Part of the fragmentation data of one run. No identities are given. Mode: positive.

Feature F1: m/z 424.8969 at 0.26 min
strong (>30%): 90.9767 220.9346
medium (5-30%): 288.9225 397.8289 213.0558 58.9425 195.8611 157.9858 63.9115 330.1983

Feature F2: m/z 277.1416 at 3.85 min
strong (>30%): 277.1415
medium (5-30%): 219.0999 91.8669 106.0299

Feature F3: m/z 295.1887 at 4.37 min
strong (>30%): 295.1880
medium (5-30%): 277.1785 91.1223 118.8633 206.8749
weak (<5%): 118.9062

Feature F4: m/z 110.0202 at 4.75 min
strong (>30%): 87.0042
medium (5-30%): 77.9990 96.0095 67.0546
weak (<5%): 81.0701 72.9374 86.0066 88.0042 90.9476 79.0544 55.0547 105.0033 97.0097 68.9431

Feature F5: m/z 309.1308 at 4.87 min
strong (>30%): 309.1317
medium (5-30%): 251.1269 177.7948

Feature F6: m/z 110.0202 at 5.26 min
strong (>30%): 87.0042
medium (5-30%): 77.9990 96.0094
weak (<5%): 67.0546 88.0043 81.0700 72.9372 86.0064 90.9478 97.0095 105.0034 79.0545 100.0245

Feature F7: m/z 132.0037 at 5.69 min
strong (>30%): 122.0192 99.0032 88.0043 72.9374
medium (5-30%): 97.0094 89.0021 113.9638 90.9033 90.9477 100.0243 98.0073 80.9929 104.0085 91.0542

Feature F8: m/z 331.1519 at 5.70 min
strong (>30%): 331.1517
medium (5-30%): 64.9778 219.1361 308.9889 92.0737 171.7873 98.8679 120.9403 56.9310

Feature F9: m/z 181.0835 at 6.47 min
strong (>30%): 116.9719 123.0417
medium (5-30%): 139.9876 56.9653 140.0684 181.0838 123.0802 116.0018 97.9914 131.9751 157.0190 61.0792 173.8653

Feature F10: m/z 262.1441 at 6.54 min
strong (>30%): 262.1442
medium (5-30%): 64.9778 58.0656 110.0773

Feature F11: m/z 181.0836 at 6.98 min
strong (>30%): 116.9719
medium (5-30%): 139.9880 123.0417 56.9653 181.0839 57.9353 140.0680 98.9615 123.0806
weak (<5%): 148.9613 157.0182 175.0275 105.8839

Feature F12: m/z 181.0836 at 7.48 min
strong (>30%): 116.9719
medium (5-30%): 139.9880 123.0416 98.9610 181.0845 57.9353
weak (<5%): 56.9653 148.9617 123.0805 140.0683 97.9910 71.8823

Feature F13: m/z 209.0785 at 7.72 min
strong (>30%): 117.9595 135.9705
medium (5-30%): 84.9598 209.0789 149.0597 185.9961 176.1329 199.2189 118.9674 60.0173

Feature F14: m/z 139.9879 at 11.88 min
strong (>30%): 116.9719
medium (5-30%): 57.9353 98.9614 74.0967
weak (<5%): 139.9879 113.9637 118.9674 115.9643 126.9675 72.9374

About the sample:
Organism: Pseudomonas psychrophila
Acquired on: Q Exactive
Preparation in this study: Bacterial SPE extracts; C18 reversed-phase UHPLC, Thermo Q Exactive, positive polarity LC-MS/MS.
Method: C18 RP, positive, Q Exactive
Project: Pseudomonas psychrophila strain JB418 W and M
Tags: bacteria, cheese culture
MassIVE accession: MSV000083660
